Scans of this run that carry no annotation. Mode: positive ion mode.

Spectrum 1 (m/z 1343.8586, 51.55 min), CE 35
1299.016  100.0; 1324.344  75.7

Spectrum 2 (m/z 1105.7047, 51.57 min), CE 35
1090.147  100.0

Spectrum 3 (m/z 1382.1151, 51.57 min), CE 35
1320.271  100.0; 1365.037  12.7

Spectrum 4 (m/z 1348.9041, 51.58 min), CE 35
1330.997  100.0; 1347.191  37.9

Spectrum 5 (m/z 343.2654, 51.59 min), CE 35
123.020  1.5; 165.049  1.2; 169.093  1.1; 255.319  1.8; 259.857  1.4;
283.225  1.4; 296.910  3.8; 302.075  3.5; 307.131  2.1; 319.743  1.6;
325.315  100.0

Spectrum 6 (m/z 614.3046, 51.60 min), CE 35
221.201  8.1; 263.823  23.5; 309.382  7.4; 316.395  12.5; 346.429  18.2;
375.103  15.0; 459.106  11.0; 477.988  12.1; 511.933  8.5; 516.557  24.6;
540.066  10.9; 555.895  9.1; 567.774  22.8; 575.071  11.3; 581.183  83.3;
582.548  6.2; 583.992  20.1; 585.888  11.0; 596.078  100.0; 597.907  10.5;
606.549  53.4; 608.928  10.6

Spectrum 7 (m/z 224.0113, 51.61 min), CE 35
89.114  1.0; 126.080  1.1; 138.019  1.9; 147.183  1.4; 153.054  6.0;
165.065  4.8; 168.159  1.0; 182.948  100.0; 195.171  2.1; 200.857  5.3;
203.097  1.6; 203.904  1.2; 206.048  5.2; 207.038  32.7; 208.041  10.5;
209.930  3.5

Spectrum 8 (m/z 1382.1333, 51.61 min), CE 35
1363.433  100.0

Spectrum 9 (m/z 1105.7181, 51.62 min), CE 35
816.809  39.5; 875.291  14.1; 1045.341  16.8; 1068.454  100.0; 1097.424  15.5

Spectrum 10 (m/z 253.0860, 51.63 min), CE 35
98.961  11.5; 128.939  9.8; 143.161  6.0; 151.095  42.2; 152.021  8.4;
167.177  5.6; 175.167  5.3; 177.003  15.3; 182.218  9.2; 193.186  15.2;
195.111  18.3; 197.202  18.5; 207.061  11.0; 210.821  18.7; 212.042  23.0;
217.271  12.1; 221.114  7.0; 225.140  32.7; 232.240  13.7; 235.090  100.0;
238.070  12.0; 239.283  13.2

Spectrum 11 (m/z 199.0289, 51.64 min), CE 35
67.009  3.5; 68.937  8.7; 71.959  3.2; 78.905  3.4; 81.009  8.3;
82.983  19.4; 86.013  3.3; 92.961  11.0; 95.027  7.3; 96.927  17.4;
99.985  7.7; 107.037  10.6; 111.065  10.0; 114.083  5.7; 121.073  8.9;
125.065  3.8; 128.153  5.6; 142.133  4.4; 156.041  3.4; 157.878  100.0;
163.100  3.6; 181.034  4.5

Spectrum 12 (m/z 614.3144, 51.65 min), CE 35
249.315  16.9; 276.337  7.6; 338.273  28.1; 359.356  7.2; 492.113  3.9;
501.115  12.0; 514.693  14.7; 527.047  24.5; 550.881  3.9; 555.435  28.4;
561.265  23.4; 568.161  24.4; 570.647  42.1; 573.160  33.0; 577.933  47.5;
584.316  10.2; 586.696  4.7; 594.756  35.2; 596.223  100.0; 604.572  17.4;
605.831  44.3

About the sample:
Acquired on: LTQ-FT (Thermo Fisher Scientific)
Run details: blank injection
Title: LC-MS analysis of parsley
